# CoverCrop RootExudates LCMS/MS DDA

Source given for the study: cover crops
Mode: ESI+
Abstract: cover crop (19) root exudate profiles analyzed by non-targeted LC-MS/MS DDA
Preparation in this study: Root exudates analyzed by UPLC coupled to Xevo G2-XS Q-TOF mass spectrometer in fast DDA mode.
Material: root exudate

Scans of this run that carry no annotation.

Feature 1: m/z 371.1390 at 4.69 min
70.071|381
131.050|268
133.025|247
141.138|577
146.027|320
147.086|340
166.003|247
182.117|237
198.160|299
199.082|320
206.078|278
207.082|629
209.097|340
218.129|516
220.099|485
231.044|247
234.157|402
247.038|247
251.047|258
252.059|268
268.066|268
277.102|278
286.254|433
289.120|237
304.371|608
307.070|495
307.255|268
311.093|443
328.089|247
330.162|237
331.157|247
335.238|258
341.149|299
354.143|289
354.173|268
354.211|1000

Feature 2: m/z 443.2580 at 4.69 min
89.059|831
91.060|165
93.074|226
112.113|275
112.119|434
119.073|165
125.069|159
127.075|238
133.084|448
133.090|1000
135.052|257
136.054|330
143.109|361
143.130|183
151.100|306
175.044|397
194.132|159
210.087|159
229.984|183
232.086|354
236.150|214
239.147|287
241.094|159
268.106|202
301.135|269
315.057|159
326.159|159
338.148|183
354.281|159
385.087|300
389.080|733
399.128|159
402.149|220
425.252|171
425.294|275
426.226|379

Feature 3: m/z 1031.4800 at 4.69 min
156.069|27
377.072|27
395.094|19
454.234|25
505.152|24
590.406|26
667.155|20
674.352|19
683.200|21
688.266|24
693.377|18
731.670|20
744.658|28
761.321|37
767.317|17
829.328|22
858.317|21
858.934|49
865.358|45
899.239|31
929.807|30
930.399|19
932.741|26
971.246|19
973.248|19
983.296|19
984.283|53
1002.464|22
1004.236|22
1010.835|18
1014.292|23
1015.365|18
1018.169|20
1026.441|22
1026.847|19
1031.472|1000

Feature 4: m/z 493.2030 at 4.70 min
153.064|182
223.162|230
234.063|285
268.137|151
319.143|222
327.057|206
331.142|214
331.192|182
375.017|274
391.934|159
435.215|398
435.232|1000
436.225|250

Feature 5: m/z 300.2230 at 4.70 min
107.084|30
109.100|26
112.111|27
119.049|107
141.114|30
147.044|358
148.047|23
198.139|20
200.171|26
212.154|50
226.066|23
264.228|24
264.243|29
270.183|28
282.242|1000
283.243|89

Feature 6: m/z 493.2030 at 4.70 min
120.043|229
120.083|162
147.061|201
153.134|140
164.155|235
173.077|140
212.169|274
244.055|156
251.215|145
267.096|140
285.031|156
317.106|145
329.114|140
332.026|184
382.928|156
394.277|140
403.230|140
409.113|145
434.017|285
435.224|1000
450.281|447
450.311|285
458.290|168
476.100|162

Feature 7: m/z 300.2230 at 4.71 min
58.066|28
72.077|46
79.050|40
79.057|33
84.085|31
86.069|32
91.061|62
97.106|31
109.100|28
118.076|40
119.049|206
119.058|45
139.118|40
147.044|657
147.051|134
148.045|41
158.026|40
161.140|44
172.125|29
174.105|33
183.141|31
184.120|34
188.173|29
191.838|34
201.020|155
227.061|32
240.188|42
243.060|43
259.153|30
264.231|89
265.234|43
272.062|30
282.243|1000
283.245|78
283.254|75
300.219|32

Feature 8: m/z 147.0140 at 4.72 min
55.020|43
65.038|97
65.044|148
67.069|27
77.042|30
91.049|245
91.054|1000
92.048|36
92.056|59
101.034|27
101.044|79
103.053|30
104.052|37
105.071|27
107.051|37
115.054|52
116.057|28
119.051|196
119.082|33
127.051|30

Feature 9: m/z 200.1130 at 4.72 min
157.088|100
158.098|26
171.103|32
184.113|1000
185.120|618
186.123|50

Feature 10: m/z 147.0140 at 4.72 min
60.999|148
64.931|65
65.038|102
65.042|102
75.020|57
81.962|68
91.055|1000
91.060|308
92.062|54
93.033|74
100.964|71
103.056|99
105.069|57
105.951|68
105.960|176
106.071|60
117.069|139
117.077|117
118.039|71
119.055|634
120.051|51
128.053|51
129.071|151
132.062|111

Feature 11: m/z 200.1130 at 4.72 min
157.090|101
184.112|1000
185.119|640
186.123|52

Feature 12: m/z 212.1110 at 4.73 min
70.069|84
77.049|99
84.961|58
85.033|132
88.957|106
107.075|94
117.069|78
120.083|68
121.029|56
123.049|155
127.055|53
132.956|63
134.095|71
143.088|56
150.008|96
154.067|132
157.076|109
157.108|99
158.092|99
167.075|81
171.104|81
171.120|53
181.090|61
182.097|863
183.096|167
183.111|53
184.105|53
195.109|470
196.114|1000
197.114|242
197.121|417
197.133|505
198.121|116
203.062|53
210.129|109
210.139|94

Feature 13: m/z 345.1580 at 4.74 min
81.054|575
94.068|300
110.000|337
135.088|363
137.068|862
139.054|300
142.124|538
164.114|363
168.145|300
170.997|450
173.098|475
178.084|312
180.053|688
182.057|950
190.100|462
191.060|387
196.132|350
197.088|663
197.145|875
210.067|312
210.157|975
216.142|300
219.149|450
245.113|412
253.081|325
256.103|363
264.156|625
268.171|363
269.164|788
282.237|387
298.080|375
298.250|325
300.207|612
304.194|1000
327.095|500
328.261|488

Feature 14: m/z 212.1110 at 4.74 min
84.045|37
84.961|31
87.064|31
88.957|31
93.068|33
107.073|95
115.053|31
119.008|33
131.041|31
133.072|45
138.972|39
140.048|37
141.065|31
152.143|37
153.110|34
155.033|33
155.089|39
156.082|79
165.061|96
169.097|42
170.096|122
171.108|33
182.095|817
183.097|60
184.118|90
195.099|34
195.110|105
195.116|48
196.113|1000
196.138|42
197.115|273
197.125|510
198.127|105
203.253|42
210.123|97
210.138|248

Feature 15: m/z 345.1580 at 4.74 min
93.073|356
95.092|334
100.112|289
105.015|489
119.066|267
127.057|267
149.100|278
151.079|389
159.066|278
166.052|356
167.014|456
177.089|300
188.115|478
188.130|745
189.140|289
192.105|389
202.122|278
203.142|267
205.193|300
210.066|267
211.056|589
212.155|422
215.127|267
221.063|278
224.100|289
246.119|489
246.170|289
254.198|278
275.136|556
295.996|311
305.132|456
306.078|289
310.189|1000
327.097|711
328.085|289
331.089|422

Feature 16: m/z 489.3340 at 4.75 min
119.084|76
135.123|94
171.127|91
173.129|100
185.131|66
189.164|124
203.142|85
207.176|862
207.189|151
208.180|166
211.153|91
215.146|94
217.205|122
225.176|154
231.136|66
231.145|163
312.242|65
315.175|94
393.312|248
396.291|64
399.314|66
411.338|76
412.332|79
413.310|126
417.317|107
435.319|315
435.341|245
441.347|65
453.326|323
453.342|1000
454.343|257
471.343|976
471.363|270
472.197|122
472.348|279
472.369|76

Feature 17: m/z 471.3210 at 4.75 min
107.084|162
119.088|207
123.119|204
133.109|157
135.118|219
159.118|212
187.150|164
189.165|630
203.140|159
205.165|164
205.194|141
207.176|1000
215.182|174
215.198|230
233.075|166
243.181|136
249.150|129
300.177|212
315.240|187
375.307|162
376.328|179
393.312|181
393.341|323
405.323|192
411.329|199
418.265|141
424.357|154
431.191|134
435.325|549
435.347|210
442.352|242
453.323|150
453.339|736
453.364|192
454.340|529
471.317|134

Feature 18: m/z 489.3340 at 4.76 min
107.086|35
119.083|52
124.087|38
133.102|56
135.116|65
147.077|36
147.115|51
159.122|41
161.126|49
175.129|35
175.151|59
187.144|52
189.167|149
197.134|38
203.142|51
207.174|559
207.188|92
208.181|47
213.127|34
231.141|131
255.221|34
348.060|37
351.275|33
393.318|146
411.308|95
413.324|34
414.189|66
417.306|71
427.316|34
435.327|463
436.336|140
441.349|54
453.338|1000
454.340|274
471.346|885
472.349|171

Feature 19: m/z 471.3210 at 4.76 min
107.090|84
109.101|106
117.055|90
119.085|265
121.099|97
147.120|94
154.056|118
159.119|95
163.109|120
175.148|98
189.165|437
199.139|92
201.167|90
203.189|92
207.160|120
207.174|854
208.178|175
213.129|134
227.143|145
231.138|340
232.149|87
239.179|123
249.156|178
316.210|89
325.734|120
393.279|115
393.329|136
411.333|126
423.324|97
435.328|1000
436.319|146
436.340|247
453.301|103
453.338|648
454.335|315
454.349|103

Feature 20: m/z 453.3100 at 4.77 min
93.071|236
114.094|236
133.106|205
135.119|224
136.121|262
159.121|489
161.138|450
171.117|245
185.143|341
189.127|253
189.164|847
194.119|266
199.144|240
207.175|1000
207.185|484
209.135|210
217.111|249
222.052|322
229.198|345
231.138|686
241.154|221
253.163|223
283.259|384
335.253|205
343.234|223
373.094|205
375.324|214
393.313|210
394.317|266
409.319|358
411.289|253
411.327|481
417.318|337
424.217|227
435.326|744
436.333|302

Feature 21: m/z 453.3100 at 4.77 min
107.084|461
109.106|500
119.089|430
131.085|297
147.123|697
159.128|422
161.104|273
161.136|344
171.085|258
179.145|391
183.116|422
185.133|305
187.115|328
189.164|747
189.174|261
201.181|422
202.142|258
203.137|313
207.172|1000
211.159|281
217.159|281
227.157|266
231.135|471
231.147|355
233.153|313
238.171|344
285.141|281
319.015|297
327.225|313
338.726|414
347.199|359
393.311|469
409.313|344
412.213|273
418.328|305
445.281|281

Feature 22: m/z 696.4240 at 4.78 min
87.043|63
87.049|41
89.060|359
90.066|48
117.093|64
131.067|36
131.075|67
133.087|1000
134.095|62
161.123|25
175.090|32
175.097|63
177.115|623
178.118|61
219.122|38
219.132|23
221.136|61
221.145|68
239.153|24
265.163|111
267.181|29
309.193|115
353.215|34
355.240|23
415.251|37
441.270|44
451.277|24
485.297|43
503.327|32
591.353|27
635.394|43
679.408|369
680.416|234
680.447|36
681.666|29
687.816|38

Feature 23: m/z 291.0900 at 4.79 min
93.071|349
100.081|265
105.037|436
109.068|265
121.103|313
123.084|265
127.093|554
129.067|337
142.047|313
142.120|530
145.035|241
147.081|325
149.031|241
150.127|892
166.062|337
170.073|301
174.055|265
177.098|446
179.082|241
190.905|265
191.005|253
192.035|361
193.053|265
209.060|253
227.021|265
227.181|241
228.032|289
233.113|241
235.151|289
246.197|771
248.108|241
264.091|1000
273.112|662
273.150|265
273.279|277
274.224|398

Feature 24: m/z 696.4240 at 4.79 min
89.061|277
131.069|67
133.086|1000
134.094|62
175.098|85
175.109|24
177.113|475
219.124|34
221.137|95
265.156|21
265.166|59
309.198|43
353.221|26
591.357|23
622.603|22
679.411|458
680.418|165
696.433|141

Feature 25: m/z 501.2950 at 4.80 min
88.047|70
111.083|69
119.088|162
121.097|74
145.103|143
147.111|147
147.117|355
173.095|73
173.135|214
175.141|111
175.150|219
177.170|95
187.114|122
187.151|175
205.160|1000
206.171|130
215.140|85
220.074|85
229.198|67
249.111|73
261.155|74
263.152|127
265.157|68
275.201|67
281.232|94
351.085|125
351.157|71
397.273|90
419.298|162
447.285|139
465.303|548
466.298|73
466.314|98
483.294|82
483.319|450
484.310|278

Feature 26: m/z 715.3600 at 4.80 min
321.170|443
352.148|531
360.156|481
470.121|620
492.163|595
526.846|1000
597.192|456
699.362|481

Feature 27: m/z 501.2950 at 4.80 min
107.087|200
109.100|167
119.084|264
119.094|195
133.109|119
145.101|147
147.113|204
147.123|319
149.133|216
175.149|1000
175.161|225
187.147|569
189.122|207
197.142|150
199.149|169
201.167|159
205.158|859
213.170|150
231.183|171
247.135|150
257.193|198
262.242|174
278.158|276
341.243|133
391.300|145
417.283|131
429.292|128
437.294|369
447.291|302
455.320|126
465.306|781
466.295|148
483.310|604
483.325|410
484.332|124
501.293|328

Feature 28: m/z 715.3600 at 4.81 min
333.109|361
385.094|380
440.087|769
489.179|398
504.118|472
587.199|1000
596.257|880
612.143|352
657.365|575
673.369|898
679.098|380

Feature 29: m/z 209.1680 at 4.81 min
55.055|27
82.067|42
83.083|49
83.093|38
84.961|20
100.076|142
111.047|70
127.124|1000
128.129|82
182.157|25

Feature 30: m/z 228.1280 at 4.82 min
55.053|21
78.047|29
82.065|93
82.071|31
83.045|35
100.076|1000
100.115|22
101.076|42
110.058|56
111.046|354
127.061|27
128.072|119
182.154|513
183.163|27
